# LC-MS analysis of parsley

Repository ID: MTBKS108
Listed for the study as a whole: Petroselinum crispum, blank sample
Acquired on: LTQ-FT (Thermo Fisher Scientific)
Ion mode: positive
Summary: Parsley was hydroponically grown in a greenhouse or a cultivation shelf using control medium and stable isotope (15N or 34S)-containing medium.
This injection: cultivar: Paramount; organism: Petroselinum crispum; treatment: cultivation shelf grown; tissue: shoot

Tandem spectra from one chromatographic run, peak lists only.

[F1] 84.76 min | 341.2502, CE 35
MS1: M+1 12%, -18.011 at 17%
| m/z | rel. int. |
|---|---|
| 121.132 | 7 |
| 135.074 | 7 |
| 149.110 | 4 |
| 191.124 | 3 |
| 217.193 | 7 |
| 231.189 | 7 |
| 243.153 | 4 |
| 245.187 | 3 |
| 247.308 | 8 |
| 299.232 | 4 |
| 305.278 | 3 |
| 323.251 | 100 |

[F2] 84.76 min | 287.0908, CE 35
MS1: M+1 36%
| m/z | rel. int. |
|---|---|
| 201.073 | 4 |
| 202.200 | 8 |
| 203.090 | 100 |

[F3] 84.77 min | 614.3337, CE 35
| m/z | rel. int. |
|---|---|
| 305.294 | 13 |
| 409.365 | 12 |
| 411.440 | 13 |
| 415.083 | 10 |
| 495.186 | 14 |
| 521.314 | 11 |
| 543.148 | 12 |
| 552.682 | 15 |
| 578.565 | 24 |
| 583.184 | 10 |
| 586.763 | 14 |
| 595.546 | 100 |
| 596.502 | 75 |
| 597.575 | 21 |

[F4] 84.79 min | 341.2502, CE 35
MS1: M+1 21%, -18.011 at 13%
| m/z | rel. int. |
|---|---|
| 121.080 | 6 |
| 135.139 | 4 |
| 149.160 | 4 |
| 217.039 | 6 |
| 231.105 | 5 |
| 243.148 | 4 |
| 245.195 | 3 |
| 247.246 | 9 |
| 305.281 | 4 |
| 323.219 | 100 |

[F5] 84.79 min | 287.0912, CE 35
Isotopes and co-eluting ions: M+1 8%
| m/z | rel. int. |
|---|---|
| 200.971 | 4 |
| 202.255 | 9 |
| 203.024 | 100 |

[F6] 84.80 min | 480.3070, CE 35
| m/z | rel. int. |
|---|---|
| 339.319 | 100 |
| 461.296 | 5 |
| 462.283 | 10 |
| 463.206 | 4 |

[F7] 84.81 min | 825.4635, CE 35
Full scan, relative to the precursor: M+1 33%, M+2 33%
| m/z | rel. int. |
|---|---|
| 475.667 | 26 |
| 546.555 | 16 |
| 575.292 | 34 |
| 598.734 | 17 |
| 604.847 | 33 |
| 673.501 | 18 |
| 760.746 | 17 |
| 765.675 | 54 |
| 781.625 | 25 |
| 789.648 | 62 |
| 807.281 | 100 |
| 808.607 | 35 |
| 811.569 | 18 |
| 816.624 | 16 |

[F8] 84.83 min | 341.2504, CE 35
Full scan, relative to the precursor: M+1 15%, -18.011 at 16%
| m/z | rel. int. |
|---|---|
| 121.103 | 5 |
| 135.063 | 7 |
| 149.063 | 5 |
| 217.155 | 7 |
| 231.228 | 6 |
| 243.103 | 4 |
| 245.244 | 4 |
| 247.270 | 10 |
| 299.272 | 3 |
| 305.283 | 4 |
| 323.206 | 100 |

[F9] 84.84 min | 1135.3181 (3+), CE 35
| m/z | rel. int. |
|---|---|
| 389.268 | 26 |
| 448.476 | 28 |
| 487.007 | 27 |
| 552.668 | 52 |
| 620.263 | 26 |
| 809.674 | 26 |
| 844.802 | 28 |
| 899.816 | 26 |
| 1003.943 | 25 |
| 1034.330 | 22 |
| 1050.947 | 31 |
| 1097.966 | 44 |
| 1116.577 | 100 |
| 1282.806 | 37 |

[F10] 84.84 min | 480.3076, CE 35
| m/z | rel. int. |
|---|---|
| 339.304 | 100 |
| 462.409 | 13 |

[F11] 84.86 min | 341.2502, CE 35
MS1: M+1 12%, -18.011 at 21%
| m/z | rel. int. |
|---|---|
| 121.085 | 6 |
| 135.090 | 7 |
| 149.169 | 4 |
| 217.149 | 5 |
| 231.229 | 6 |
| 243.189 | 5 |
| 245.107 | 5 |
| 247.256 | 7 |
| 299.273 | 4 |
| 323.201 | 100 |

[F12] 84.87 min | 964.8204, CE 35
| m/z | rel. int. |
|---|---|
| 266.980 | 19 |
| 572.554 | 12 |
| 696.073 | 14 |
| 817.432 | 11 |
| 835.897 | 29 |
| 866.348 | 15 |
| 872.728 | 20 |
| 902.653 | 12 |
| 918.158 | 14 |
| 923.690 | 18 |
| 932.609 | 11 |
| 942.029 | 19 |
| 946.525 | 100 |
| 947.564 | 10 |

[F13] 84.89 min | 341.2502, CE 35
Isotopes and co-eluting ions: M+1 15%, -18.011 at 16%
| m/z | rel. int. |
|---|---|
| 121.075 | 5 |
| 135.106 | 5 |
| 149.070 | 4 |
| 217.163 | 7 |
| 231.169 | 6 |
| 243.197 | 3 |
| 245.197 | 4 |
| 299.115 | 3 |
| 305.268 | 4 |
| 323.240 | 100 |

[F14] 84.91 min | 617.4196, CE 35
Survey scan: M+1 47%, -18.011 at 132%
| m/z | rel. int. |
|---|---|
| 221.133 | 10 |
| 233.264 | 9 |
| 286.219 | 32 |
| 391.392 | 14 |
| 397.209 | 8 |
| 407.458 | 7 |
| 425.400 | 9 |
| 519.467 | 8 |
| 524.591 | 9 |
| 525.649 | 7 |
| 537.492 | 17 |
| 581.430 | 12 |
| 598.506 | 19 |
| 599.538 | 100 |

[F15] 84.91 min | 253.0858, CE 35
| m/z | rel. int. |
|---|---|
| 151.086 | 100 |
| 152.046 | 10 |
| 179.191 | 11 |
| 193.112 | 9 |
| 197.112 | 52 |
| 209.016 | 11 |
| 210.082 | 10 |
| 211.082 | 24 |
| 211.974 | 8 |
| 217.278 | 9 |
| 224.016 | 9 |
| 225.156 | 28 |
| 235.147 | 56 |
| 238.178 | 27 |

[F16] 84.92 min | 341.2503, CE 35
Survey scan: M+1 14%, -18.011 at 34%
| m/z | rel. int. |
|---|---|
| 121.081 | 6 |
| 135.049 | 7 |
| 149.035 | 4 |
| 217.090 | 5 |
| 231.158 | 5 |
| 243.067 | 4 |
| 247.288 | 8 |
| 323.203 | 100 |

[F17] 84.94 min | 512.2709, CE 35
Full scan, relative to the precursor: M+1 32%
| m/z | rel. int. |
|---|---|
| 186.099 | 15 |
| 191.096 | 25 |
| 378.253 | 16 |
| 384.289 | 18 |
| 417.271 | 18 |
| 443.830 | 14 |
| 466.053 | 16 |
| 466.698 | 16 |
| 475.406 | 30 |
| 479.963 | 22 |
| 493.491 | 85 |
| 494.420 | 100 |
| 495.290 | 30 |
| 503.134 | 26 |

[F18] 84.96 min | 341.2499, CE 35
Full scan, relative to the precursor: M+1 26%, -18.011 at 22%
| m/z | rel. int. |
|---|---|
| 121.011 | 5 |
| 135.027 | 6 |
| 149.091 | 5 |
| 217.063 | 4 |
| 231.172 | 5 |
| 245.245 | 4 |
| 305.307 | 4 |
| 323.208 | 100 |

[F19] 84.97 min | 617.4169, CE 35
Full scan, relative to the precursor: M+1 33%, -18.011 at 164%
| m/z | rel. int. |
|---|---|
| 221.104 | 19 |
| 225.263 | 9 |
| 286.157 | 44 |
| 391.335 | 16 |
| 425.262 | 16 |
| 519.452 | 11 |
| 525.507 | 12 |
| 537.585 | 46 |
| 545.395 | 15 |
| 573.316 | 10 |
| 581.029 | 12 |
| 581.677 | 17 |
| 598.908 | 58 |
| 599.516 | 100 |

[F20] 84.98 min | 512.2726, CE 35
| m/z | rel. int. |
|---|---|
| 287.350 | 20 |
| 368.092 | 18 |
| 373.060 | 27 |
| 412.369 | 18 |
| 439.975 | 17 |
| 450.241 | 33 |
| 466.427 | 26 |
| 468.101 | 19 |
| 480.433 | 21 |
| 483.404 | 32 |
| 493.545 | 50 |
| 494.445 | 100 |
| 495.289 | 29 |
| 503.015 | 30 |

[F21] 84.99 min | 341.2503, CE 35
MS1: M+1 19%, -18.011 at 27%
| m/z | rel. int. |
|---|---|
| 120.964 | 3 |
| 135.056 | 6 |
| 217.118 | 4 |
| 231.167 | 5 |
| 243.148 | 3 |
| 247.217 | 10 |
| 299.052 | 3 |
| 305.304 | 3 |
| 323.224 | 100 |

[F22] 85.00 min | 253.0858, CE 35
| m/z | rel. int. |
|---|---|
| 129.107 | 12 |
| 133.102 | 6 |
| 139.116 | 7 |
| 151.041 | 100 |
| 151.974 | 7 |
| 179.161 | 6 |
| 197.049 | 82 |
| 207.159 | 6 |
| 209.147 | 9 |
| 211.146 | 16 |
| 212.040 | 10 |
| 225.157 | 28 |
| 235.067 | 78 |
| 238.257 | 11 |

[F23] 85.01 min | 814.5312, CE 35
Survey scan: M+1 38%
| m/z | rel. int. |
|---|---|
| 309.379 | 38 |
| 505.259 | 54 |
| 533.420 | 43 |
| 607.694 | 51 |
| 612.309 | 39 |
| 625.395 | 40 |
| 630.398 | 100 |
| 639.493 | 41 |
| 705.677 | 57 |
| 756.426 | 51 |
| 757.417 | 46 |
| 768.904 | 48 |
| 795.568 | 70 |
| 796.496 | 99 |

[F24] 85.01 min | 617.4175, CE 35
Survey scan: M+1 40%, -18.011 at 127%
| m/z | rel. int. |
|---|---|
| 221.147 | 20 |
| 245.286 | 7 |
| 286.258 | 18 |
| 299.241 | 7 |
| 351.385 | 7 |
| 377.252 | 10 |
| 389.406 | 7 |
| 391.328 | 12 |
| 425.298 | 8 |
| 525.531 | 20 |
| 537.375 | 20 |
| 581.413 | 12 |
| 598.711 | 31 |
| 599.634 | 100 |

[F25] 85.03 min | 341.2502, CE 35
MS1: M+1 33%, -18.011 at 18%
| m/z | rel. int. |
|---|---|
| 121.089 | 5 |
| 135.074 | 7 |
| 149.080 | 3 |
| 217.131 | 3 |
| 231.167 | 5 |
| 243.205 | 5 |
| 247.271 | 9 |
| 305.216 | 3 |
| 323.205 | 100 |

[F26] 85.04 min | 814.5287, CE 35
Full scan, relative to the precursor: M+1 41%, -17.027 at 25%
| m/z | rel. int. |
|---|---|
| 392.475 | 35 |
| 447.222 | 26 |
| 535.576 | 26 |
| 614.372 | 28 |
| 667.414 | 32 |
| 676.132 | 34 |
| 708.853 | 29 |
| 757.735 | 36 |
| 768.132 | 44 |
| 770.939 | 39 |
| 778.596 | 68 |
| 785.272 | 28 |
| 795.791 | 82 |
| 796.572 | 100 |

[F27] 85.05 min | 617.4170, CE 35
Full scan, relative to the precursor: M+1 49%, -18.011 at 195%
| m/z | rel. int. |
|---|---|
| 221.122 | 26 |
| 271.313 | 8 |
| 286.283 | 39 |
| 287.226 | 9 |
| 299.198 | 9 |
| 355.224 | 9 |
| 391.290 | 17 |
| 425.337 | 9 |
| 525.499 | 11 |
| 537.553 | 33 |
| 571.331 | 10 |
| 581.577 | 28 |
| 598.660 | 39 |
| 599.544 | 100 |

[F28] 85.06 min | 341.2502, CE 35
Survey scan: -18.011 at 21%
| m/z | rel. int. |
|---|---|
| 121.086 | 5 |
| 135.070 | 6 |
| 149.104 | 3 |
| 231.139 | 5 |
| 245.236 | 3 |
| 247.236 | 8 |
| 299.239 | 4 |
| 305.230 | 4 |
| 323.188 | 100 |

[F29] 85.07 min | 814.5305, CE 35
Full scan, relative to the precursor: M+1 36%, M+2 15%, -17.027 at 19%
| m/z | rel. int. |
|---|---|
| 292.272 | 31 |
| 505.457 | 39 |
| 523.400 | 30 |
| 524.592 | 32 |
| 540.845 | 27 |
| 551.527 | 34 |
| 630.102 | 53 |
| 666.695 | 29 |
| 691.116 | 33 |
| 757.491 | 39 |
| 764.029 | 33 |
| 795.638 | 60 |
| 796.452 | 100 |
| 805.197 | 50 |

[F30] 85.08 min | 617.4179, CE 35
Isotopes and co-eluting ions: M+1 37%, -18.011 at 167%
| m/z | rel. int. |
|---|---|
| 221.133 | 12 |
| 286.247 | 28 |
| 313.333 | 8 |
| 391.250 | 15 |
| 425.452 | 10 |
| 433.353 | 9 |
| 519.362 | 8 |
| 525.473 | 16 |
| 537.379 | 32 |
| 573.409 | 10 |
| 581.389 | 23 |
| 585.800 | 8 |
| 598.786 | 21 |
| 599.501 | 100 |

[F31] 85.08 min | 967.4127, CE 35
| m/z | rel. int. |
|---|---|
| 324.007 | 13 |
| 372.221 | 13 |
| 573.075 | 12 |
| 610.211 | 15 |
| 655.852 | 13 |
| 698.718 | 14 |
| 750.195 | 12 |
| 758.828 | 12 |
| 865.180 | 12 |
| 918.446 | 35 |
| 930.587 | 24 |
| 931.567 | 23 |
| 948.752 | 100 |
| 949.628 | 27 |

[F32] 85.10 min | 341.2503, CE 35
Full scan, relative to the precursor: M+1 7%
| m/z | rel. int. |
|---|---|
| 121.054 | 6 |
| 135.103 | 7 |
| 231.192 | 4 |
| 243.220 | 3 |
| 245.187 | 4 |
| 247.276 | 9 |
| 305.308 | 4 |
| 323.257 | 100 |

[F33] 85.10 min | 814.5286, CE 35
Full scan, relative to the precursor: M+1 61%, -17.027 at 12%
| m/z | rel. int. |
|---|---|
| 353.253 | 24 |
| 505.449 | 52 |
| 529.507 | 31 |
| 593.686 | 24 |
| 608.906 | 26 |
| 681.998 | 30 |
| 717.048 | 27 |
| 742.372 | 33 |
| 752.087 | 43 |
| 756.684 | 30 |
| 769.567 | 32 |
| 795.483 | 27 |
| 796.399 | 100 |
| 797.646 | 25 |

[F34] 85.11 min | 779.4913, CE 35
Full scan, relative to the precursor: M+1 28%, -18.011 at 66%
| m/z | rel. int. |
|---|---|
| 289.149 | 14 |
| 353.139 | 21 |
| 393.390 | 16 |
| 483.170 | 17 |
| 491.238 | 20 |
| 499.194 | 18 |
| 518.126 | 18 |
| 529.656 | 20 |
| 544.164 | 20 |
| 555.436 | 14 |
| 598.324 | 19 |
| 645.439 | 16 |
| 736.557 | 14 |
| 761.546 | 100 |

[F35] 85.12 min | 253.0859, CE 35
| m/z | rel. int. |
|---|---|
| 129.080 | 8 |
| 150.994 | 99 |
| 152.131 | 8 |
| 165.102 | 7 |
| 178.841 | 9 |
| 195.171 | 15 |
| 197.221 | 100 |
| 207.215 | 11 |
| 211.058 | 26 |
| 211.972 | 10 |
| 224.248 | 7 |
| 225.156 | 35 |
| 235.096 | 72 |
| 238.123 | 11 |

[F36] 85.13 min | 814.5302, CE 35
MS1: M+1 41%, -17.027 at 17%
| m/z | rel. int. |
|---|---|
| 273.113 | 20 |
| 309.384 | 28 |
| 493.221 | 22 |
| 505.428 | 30 |
| 517.247 | 27 |
| 548.595 | 27 |
| 563.859 | 46 |
| 652.456 | 26 |
| 723.760 | 21 |
| 729.689 | 27 |
| 761.986 | 23 |
| 778.455 | 23 |
| 779.458 | 24 |
| 796.307 | 100 |

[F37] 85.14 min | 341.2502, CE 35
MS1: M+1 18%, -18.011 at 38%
| m/z | rel. int. |
|---|---|
| 121.021 | 6 |
| 135.117 | 8 |
| 149.128 | 3 |
| 231.111 | 6 |
| 247.216 | 9 |
| 305.247 | 4 |
| 322.651 | 10 |
| 323.293 | 100 |

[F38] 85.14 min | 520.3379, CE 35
| m/z | rel. int. |
|---|---|
| 184.138 | 37 |
| 502.415 | 100 |

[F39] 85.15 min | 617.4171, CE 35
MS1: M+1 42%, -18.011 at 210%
| m/z | rel. int. |
|---|---|
| 221.211 | 36 |
| 233.259 | 13 |
| 286.318 | 23 |
| 287.348 | 13 |
| 377.372 | 13 |
| 391.258 | 18 |
| 425.363 | 24 |
| 507.549 | 16 |
| 525.474 | 18 |
| 537.640 | 23 |
| 580.856 | 22 |
| 581.603 | 31 |
| 598.817 | 73 |
| 599.572 | 100 |

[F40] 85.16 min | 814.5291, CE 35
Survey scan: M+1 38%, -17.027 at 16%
| m/z | rel. int. |
|---|---|
| 459.174 | 16 |
| 505.275 | 32 |
| 523.346 | 30 |
| 577.860 | 17 |
| 614.490 | 25 |
| 638.824 | 24 |
| 656.354 | 17 |
| 663.510 | 21 |
| 711.322 | 16 |
| 743.769 | 35 |
| 748.667 | 14 |
| 785.001 | 15 |
| 796.229 | 100 |
| 796.848 | 59 |

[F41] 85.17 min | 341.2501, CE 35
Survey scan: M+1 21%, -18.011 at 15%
| m/z | rel. int. |
|---|---|
| 120.997 | 4 |
| 135.064 | 8 |
| 231.190 | 5 |
| 245.129 | 4 |
| 247.225 | 9 |
| 295.246 | 3 |
| 323.283 | 100 |

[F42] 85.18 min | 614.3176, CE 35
| m/z | rel. int. |
|---|---|
| 323.039 | 22 |
| 343.415 | 16 |
| 348.868 | 17 |
| 515.254 | 24 |
| 529.578 | 24 |
| 552.627 | 30 |
| 553.259 | 20 |
| 555.030 | 22 |
| 567.683 | 37 |
| 568.708 | 26 |
| 570.565 | 23 |
| 577.714 | 15 |
| 595.488 | 100 |
| 596.359 | 75 |

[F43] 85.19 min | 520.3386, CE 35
| m/z | rel. int. |
|---|---|
| 183.988 | 38 |
| 502.383 | 100 |

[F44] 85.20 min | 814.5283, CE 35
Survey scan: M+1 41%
| m/z | rel. int. |
|---|---|
| 359.285 | 36 |
| 598.544 | 46 |
| 661.418 | 62 |
| 724.488 | 31 |
| 730.685 | 33 |
| 750.200 | 35 |
| 754.356 | 51 |
| 764.539 | 32 |
| 771.405 | 47 |
| 772.734 | 36 |
| 793.204 | 36 |
| 795.359 | 40 |
| 796.176 | 73 |
| 797.451 | 100 |

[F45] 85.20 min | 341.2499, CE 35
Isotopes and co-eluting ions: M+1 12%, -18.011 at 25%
| m/z | rel. int. |
|---|---|
| 109.022 | 3 |
| 121.097 | 5 |
| 135.044 | 8 |
| 149.130 | 4 |
| 231.176 | 6 |
| 245.074 | 3 |
| 247.294 | 9 |
| 299.210 | 3 |
| 305.277 | 4 |
| 323.297 | 100 |

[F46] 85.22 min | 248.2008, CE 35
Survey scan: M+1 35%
| m/z | rel. int. |
|---|---|
| 104.985 | 48 |
| 121.990 | 100 |

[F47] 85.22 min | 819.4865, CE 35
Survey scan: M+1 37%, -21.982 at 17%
| m/z | rel. int. |
|---|---|
| 351.144 | 10 |
| 491.478 | 100 |
| 569.511 | 53 |
| 663.503 | 5 |
| 749.404 | 12 |
| 786.930 | 3 |
| 801.480 | 4 |

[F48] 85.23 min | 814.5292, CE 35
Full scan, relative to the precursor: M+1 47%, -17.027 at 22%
| m/z | rel. int. |
|---|---|
| 469.716 | 21 |
| 490.262 | 25 |
| 493.458 | 23 |
| 505.528 | 30 |
| 625.706 | 23 |
| 644.818 | 24 |
| 657.276 | 30 |
| 679.381 | 42 |
| 741.953 | 23 |
| 753.679 | 27 |
| 755.689 | 23 |
| 764.463 | 22 |
| 778.278 | 26 |
| 796.555 | 100 |

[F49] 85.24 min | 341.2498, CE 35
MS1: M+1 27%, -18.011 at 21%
| m/z | rel. int. |
|---|---|
| 121.066 | 5 |
| 135.088 | 7 |
| 149.120 | 3 |
| 231.194 | 5 |
| 243.246 | 3 |
| 245.186 | 3 |
| 247.302 | 10 |
| 299.230 | 3 |
| 305.186 | 3 |
| 323.300 | 100 |

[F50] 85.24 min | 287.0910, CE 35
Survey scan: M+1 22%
| m/z | rel. int. |
|---|---|
| 201.007 | 5 |
| 202.023 | 6 |
| 202.985 | 100 |

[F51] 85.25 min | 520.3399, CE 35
| m/z | rel. int. |
|---|---|
| 183.994 | 35 |
| 502.423 | 100 |

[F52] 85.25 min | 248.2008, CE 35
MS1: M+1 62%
| m/z | rel. int. |
|---|---|
| 104.958 | 52 |
| 122.003 | 100 |

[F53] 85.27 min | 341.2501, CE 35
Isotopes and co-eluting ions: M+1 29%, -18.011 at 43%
| m/z | rel. int. |
|---|---|
| 121.025 | 5 |
| 135.108 | 7 |
| 149.182 | 4 |
| 231.130 | 5 |
| 243.237 | 4 |
| 247.191 | 11 |
| 305.334 | 4 |
| 323.226 | 100 |

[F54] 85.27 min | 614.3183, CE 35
| m/z | rel. int. |
|---|---|
| 201.199 | 10 |
| 347.362 | 8 |
| 361.372 | 8 |
| 376.312 | 10 |
| 383.157 | 9 |
| 553.446 | 12 |
| 554.850 | 11 |
| 567.786 | 12 |
| 570.520 | 18 |
| 581.536 | 9 |
| 595.392 | 100 |
| 596.523 | 58 |
| 597.322 | 13 |
| 604.632 | 11 |

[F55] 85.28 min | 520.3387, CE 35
| m/z | rel. int. |
|---|---|
| 183.998 | 36 |
| 381.092 | 3 |
| 501.759 | 10 |
| 502.420 | 100 |
| 503.545 | 3 |

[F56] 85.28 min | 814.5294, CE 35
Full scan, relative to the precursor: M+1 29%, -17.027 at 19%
| m/z | rel. int. |
|---|---|
| 505.380 | 37 |
| 605.664 | 15 |
| 649.608 | 10 |
| 651.818 | 26 |
| 721.532 | 11 |
| 741.865 | 11 |
| 758.708 | 16 |
| 761.337 | 12 |
| 767.656 | 12 |
| 769.951 | 21 |
| 777.990 | 15 |
| 779.227 | 17 |
| 796.247 | 100 |
| 805.012 | 15 |

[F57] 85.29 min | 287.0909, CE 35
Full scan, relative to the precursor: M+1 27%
| m/z | rel. int. |
|---|---|
| 200.986 | 5 |
| 202.172 | 8 |
| 203.026 | 100 |

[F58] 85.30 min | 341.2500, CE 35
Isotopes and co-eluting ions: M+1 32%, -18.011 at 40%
| m/z | rel. int. |
|---|---|
| 121.008 | 4 |
| 135.120 | 7 |
| 231.255 | 6 |
| 243.223 | 3 |
| 245.176 | 4 |
| 247.225 | 10 |
| 323.231 | 100 |

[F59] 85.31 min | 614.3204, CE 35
| m/z | rel. int. |
|---|---|
| 250.931 | 18 |
| 336.141 | 16 |
| 377.132 | 39 |
| 509.239 | 16 |
| 553.467 | 17 |
| 555.470 | 28 |
| 567.673 | 27 |
| 570.662 | 28 |
| 577.387 | 24 |
| 586.761 | 28 |
| 595.389 | 100 |
| 595.990 | 69 |
| 596.704 | 47 |
| 597.546 | 20 |

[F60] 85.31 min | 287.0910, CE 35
| m/z | rel. int. |
|---|---|
| 200.997 | 6 |
| 202.113 | 6 |
| 202.994 | 100 |

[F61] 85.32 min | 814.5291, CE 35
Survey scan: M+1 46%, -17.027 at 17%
| m/z | rel. int. |
|---|---|
| 491.466 | 31 |
| 505.193 | 31 |
| 521.753 | 35 |
| 614.523 | 28 |
| 625.292 | 33 |
| 649.485 | 27 |
| 652.430 | 39 |
| 680.695 | 26 |
| 737.879 | 31 |
| 743.866 | 40 |
| 768.898 | 28 |
| 778.715 | 59 |
| 795.715 | 100 |
| 796.713 | 96 |

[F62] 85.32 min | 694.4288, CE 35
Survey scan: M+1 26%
| m/z | rel. int. |
|---|---|
| 254.899 | 8 |
| 273.195 | 9 |
| 337.287 | 48 |
| 443.701 | 5 |
| 477.329 | 12 |
| 507.471 | 5 |
| 519.411 | 13 |
| 535.532 | 24 |
| 553.537 | 100 |
| 658.394 | 8 |
| 665.379 | 4 |
| 676.247 | 33 |
| 676.987 | 5 |
| 677.606 | 7 |

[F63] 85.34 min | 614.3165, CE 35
| m/z | rel. int. |
|---|---|
| 304.924 | 18 |
| 409.438 | 27 |
| 441.310 | 25 |
| 445.216 | 14 |
| 483.255 | 14 |
| 485.449 | 27 |
| 486.491 | 23 |
| 531.578 | 14 |
| 578.495 | 14 |
| 583.584 | 17 |
| 595.483 | 98 |
| 596.367 | 100 |
| 597.555 | 22 |
| 598.643 | 15 |

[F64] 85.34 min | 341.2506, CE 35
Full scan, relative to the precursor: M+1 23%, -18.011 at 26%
| m/z | rel. int. |
|---|---|
| 121.080 | 6 |
| 135.053 | 7 |
| 231.154 | 6 |
| 247.242 | 9 |
| 305.231 | 3 |
| 323.327 | 100 |

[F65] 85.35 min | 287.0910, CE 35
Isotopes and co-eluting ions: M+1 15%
| m/z | rel. int. |
|---|---|
| 201.017 | 4 |
| 202.116 | 8 |
| 203.062 | 100 |

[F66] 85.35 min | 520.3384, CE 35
| m/z | rel. int. |
|---|---|
| 184.072 | 33 |
| 502.417 | 100 |
| 503.241 | 3 |

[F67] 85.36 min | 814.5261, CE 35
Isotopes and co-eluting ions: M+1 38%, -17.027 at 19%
| m/z | rel. int. |
|---|---|
| 366.412 | 21 |
| 403.434 | 20 |
| 504.120 | 25 |
| 507.560 | 24 |
| 575.530 | 16 |
| 650.528 | 26 |
| 652.507 | 28 |
| 702.055 | 35 |
| 750.625 | 24 |
| 767.801 | 16 |
| 779.668 | 31 |
| 782.488 | 29 |
| 795.344 | 57 |
| 796.353 | 100 |

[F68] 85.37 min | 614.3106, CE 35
| m/z | rel. int. |
|---|---|
| 525.282 | 16 |
| 539.480 | 12 |
| 540.677 | 18 |
| 550.601 | 13 |
| 555.385 | 12 |
| 567.217 | 17 |
| 568.162 | 27 |
| 577.677 | 14 |
| 581.395 | 17 |
| 585.373 | 17 |
| 595.515 | 100 |
| 596.501 | 77 |
| 597.342 | 20 |
| 605.583 | 12 |

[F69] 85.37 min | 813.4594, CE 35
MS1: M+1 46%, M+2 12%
| m/z | rel. int. |
|---|---|
| 459.533 | 11 |
| 500.437 | 14 |
| 503.655 | 12 |
| 526.570 | 12 |
| 548.724 | 12 |
| 664.727 | 12 |
| 669.531 | 14 |
| 683.485 | 12 |
| 715.669 | 12 |
| 735.233 | 15 |
| 743.526 | 17 |
| 767.661 | 13 |
| 776.831 | 17 |
| 795.576 | 100 |

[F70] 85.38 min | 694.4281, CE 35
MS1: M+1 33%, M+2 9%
| m/z | rel. int. |
|---|---|
| 273.331 | 10 |
| 334.996 | 7 |
| 337.332 | 43 |
| 443.506 | 6 |
| 465.474 | 11 |
| 477.403 | 19 |
| 517.404 | 21 |
| 519.528 | 10 |
| 535.482 | 28 |
| 552.897 | 21 |
| 553.583 | 100 |
| 658.722 | 6 |
| 675.677 | 15 |
| 676.655 | 13 |

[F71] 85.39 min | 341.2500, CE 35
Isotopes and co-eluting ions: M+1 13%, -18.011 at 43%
| m/z | rel. int. |
|---|---|
| 121.087 | 5 |
| 135.132 | 5 |
| 231.188 | 5 |
| 243.127 | 3 |
| 247.282 | 8 |
| 299.172 | 4 |
| 305.313 | 4 |
| 323.249 | 100 |

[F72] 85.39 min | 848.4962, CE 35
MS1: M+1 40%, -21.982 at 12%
| m/z | rel. int. |
|---|---|
| 489.462 | 24 |
| 501.227 | 9 |
| 524.525 | 10 |
| 567.499 | 9 |
| 622.672 | 100 |
| 633.568 | 20 |
| 676.763 | 23 |
| 802.645 | 10 |
| 813.124 | 13 |
| 815.459 | 12 |
| 829.633 | 33 |
| 830.637 | 41 |
| 831.734 | 12 |
| 839.920 | 10 |

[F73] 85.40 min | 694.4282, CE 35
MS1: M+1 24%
| m/z | rel. int. |
|---|---|
| 239.048 | 7 |
| 255.215 | 8 |
| 273.135 | 11 |
| 337.336 | 47 |
| 353.191 | 4 |
| 425.412 | 5 |
| 465.383 | 16 |
| 477.552 | 12 |
| 517.431 | 28 |
| 519.399 | 10 |
| 535.455 | 21 |
| 553.359 | 100 |
| 675.621 | 9 |
| 676.493 | 7 |

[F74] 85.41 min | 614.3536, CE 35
| m/z | rel. int. |
|---|---|
| 320.983 | 13 |
| 418.331 | 17 |
| 496.268 | 15 |
| 544.409 | 16 |
| 552.202 | 10 |
| 553.327 | 12 |
| 556.442 | 10 |
| 567.305 | 9 |
| 573.277 | 11 |
| 581.680 | 11 |
| 595.430 | 100 |
| 596.413 | 64 |
| 597.424 | 26 |
| 605.190 | 27 |

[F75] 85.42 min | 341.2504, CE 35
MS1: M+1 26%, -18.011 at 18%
| m/z | rel. int. |
|---|---|
| 120.946 | 5 |
| 135.114 | 8 |
| 231.084 | 5 |
| 247.246 | 8 |
| 299.193 | 3 |
| 305.325 | 3 |
| 323.238 | 100 |

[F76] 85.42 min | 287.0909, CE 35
| m/z | rel. int. |
|---|---|
| 201.030 | 5 |
| 202.024 | 6 |
| 203.011 | 100 |

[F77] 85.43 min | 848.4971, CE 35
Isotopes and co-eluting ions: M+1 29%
| m/z | rel. int. |
|---|---|
| 351.006 | 12 |
| 489.499 | 11 |
| 540.451 | 7 |
| 552.262 | 7 |
| 572.721 | 7 |
| 622.620 | 100 |
| 633.437 | 12 |
| 651.069 | 11 |
| 686.504 | 9 |
| 817.748 | 10 |
| 829.710 | 21 |
| 830.561 | 24 |
| 831.472 | 10 |
| 846.886 | 8 |

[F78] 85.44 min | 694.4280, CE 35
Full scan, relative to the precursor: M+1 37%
| m/z | rel. int. |
|---|---|
| 239.253 | 6 |
| 255.159 | 13 |
| 263.264 | 4 |
| 273.176 | 11 |
| 337.384 | 51 |
| 465.457 | 10 |
| 477.367 | 19 |
| 517.392 | 15 |
| 519.521 | 7 |
| 535.524 | 33 |
| 553.492 | 100 |
| 662.505 | 5 |
| 675.460 | 10 |
| 676.538 | 15 |

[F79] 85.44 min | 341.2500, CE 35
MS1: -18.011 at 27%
| m/z | rel. int. |
|---|---|
| 120.966 | 5 |
| 135.010 | 7 |
| 149.078 | 3 |
| 231.211 | 6 |
| 323.208 | 100 |

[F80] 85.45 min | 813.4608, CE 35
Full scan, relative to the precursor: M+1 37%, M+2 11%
| m/z | rel. int. |
|---|---|
| 241.017 | 52 |
| 505.442 | 56 |
| 519.035 | 73 |
| 535.179 | 56 |
| 615.026 | 58 |
| 627.654 | 63 |
| 643.170 | 54 |
| 649.219 | 64 |
| 695.449 | 85 |
| 740.020 | 81 |
| 767.708 | 54 |
| 795.074 | 69 |
| 795.791 | 100 |
| 799.142 | 54 |

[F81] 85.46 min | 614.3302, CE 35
| m/z | rel. int. |
|---|---|
| 381.297 | 14 |
| 470.943 | 19 |
| 473.553 | 17 |
| 525.521 | 15 |
| 551.250 | 16 |
| 554.555 | 13 |
| 555.499 | 14 |
| 565.261 | 16 |
| 568.610 | 20 |
| 577.384 | 25 |
| 581.686 | 25 |
| 595.447 | 100 |
| 596.503 | 84 |
| 597.443 | 18 |

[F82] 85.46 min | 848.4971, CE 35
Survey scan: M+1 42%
| m/z | rel. int. |
|---|---|
| 507.464 | 12 |
| 622.501 | 100 |
| 633.608 | 33 |
| 635.277 | 14 |
| 638.194 | 14 |
| 671.578 | 15 |
| 719.634 | 12 |
| 778.590 | 13 |
| 790.473 | 12 |
| 792.771 | 11 |
| 802.605 | 13 |
| 812.347 | 35 |
| 829.563 | 34 |
| 830.645 | 56 |

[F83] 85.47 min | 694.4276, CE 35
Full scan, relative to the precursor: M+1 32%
| m/z | rel. int. |
|---|---|
| 203.142 | 7 |
| 255.135 | 7 |
| 263.292 | 6 |
| 273.255 | 7 |
| 321.308 | 5 |
| 337.321 | 53 |
| 465.371 | 11 |
| 477.446 | 22 |
| 517.374 | 21 |
| 519.533 | 9 |
| 535.518 | 28 |
| 553.504 | 100 |
| 675.596 | 9 |
| 676.414 | 6 |

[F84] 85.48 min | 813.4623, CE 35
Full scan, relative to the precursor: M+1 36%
| m/z | rel. int. |
|---|---|
| 271.340 | 17 |
| 367.194 | 22 |
| 539.205 | 21 |
| 543.516 | 19 |
| 635.270 | 21 |
| 665.254 | 17 |
| 676.627 | 17 |
| 683.639 | 21 |
| 719.892 | 29 |
| 728.997 | 46 |
| 743.531 | 22 |
| 767.676 | 90 |
| 795.076 | 30 |
| 795.683 | 100 |

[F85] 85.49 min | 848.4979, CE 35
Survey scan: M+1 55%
| m/z | rel. int. |
|---|---|
| 489.129 | 19 |
| 555.406 | 31 |
| 591.604 | 21 |
| 597.623 | 21 |
| 622.634 | 100 |
| 633.418 | 33 |
| 644.627 | 15 |
| 651.380 | 19 |
| 659.686 | 18 |
| 753.117 | 16 |
| 802.505 | 15 |
| 812.419 | 18 |
| 829.922 | 29 |
| 830.664 | 32 |

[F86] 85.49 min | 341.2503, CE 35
| m/z | rel. int. |
|---|---|
| 121.133 | 4 |
| 135.076 | 6 |
| 231.125 | 5 |
| 245.221 | 3 |
| 247.273 | 9 |
| 305.352 | 4 |
| 323.317 | 100 |

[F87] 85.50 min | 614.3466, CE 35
| m/z | rel. int. |
|---|---|
| 381.388 | 10 |
| 387.729 | 13 |
| 398.454 | 13 |
| 413.460 | 20 |
| 435.221 | 15 |
| 485.243 | 17 |
| 547.258 | 22 |
| 554.530 | 12 |
| 567.235 | 21 |
| 568.458 | 20 |
| 570.140 | 16 |
| 595.402 | 100 |
| 596.312 | 51 |
| 597.548 | 17 |

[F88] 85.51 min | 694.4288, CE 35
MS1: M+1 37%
| m/z | rel. int. |
|---|---|
| 239.279 | 9 |
| 255.111 | 9 |
| 272.967 | 9 |
| 337.274 | 48 |
| 425.673 | 9 |
| 447.328 | 11 |
| 477.368 | 29 |
| 517.528 | 16 |
| 519.530 | 15 |
| 535.369 | 26 |
| 552.903 | 25 |
| 553.566 | 100 |
| 675.762 | 8 |
| 676.496 | 13 |

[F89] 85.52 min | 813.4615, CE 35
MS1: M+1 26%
| m/z | rel. int. |
|---|---|
| 331.358 | 13 |
| 529.521 | 14 |
| 531.520 | 26 |
| 560.283 | 17 |
| 615.865 | 27 |
| 669.414 | 13 |
| 689.810 | 52 |
| 697.360 | 24 |
| 717.592 | 15 |
| 737.355 | 25 |
| 739.379 | 25 |
| 765.127 | 13 |
| 767.976 | 25 |
| 795.482 | 100 |

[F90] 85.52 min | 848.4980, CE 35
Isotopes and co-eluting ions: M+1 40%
| m/z | rel. int. |
|---|---|
| 489.352 | 58 |
| 507.552 | 24 |
| 524.455 | 29 |
| 622.654 | 100 |
| 633.273 | 30 |
| 690.335 | 25 |
| 706.540 | 24 |
| 731.461 | 35 |
| 767.677 | 26 |
| 801.846 | 32 |
| 804.282 | 33 |
| 830.514 | 66 |
| 831.270 | 29 |
| 832.136 | 34 |

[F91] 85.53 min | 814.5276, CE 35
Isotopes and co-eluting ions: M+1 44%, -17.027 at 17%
| m/z | rel. int. |
|---|---|
| 365.361 | 26 |
| 429.446 | 27 |
| 464.939 | 29 |
| 505.224 | 32 |
| 533.373 | 55 |
| 534.856 | 25 |
| 587.552 | 38 |
| 670.849 | 27 |
| 705.561 | 41 |
| 770.841 | 39 |
| 783.637 | 30 |
| 796.558 | 100 |
| 797.555 | 34 |
| 812.148 | 24 |
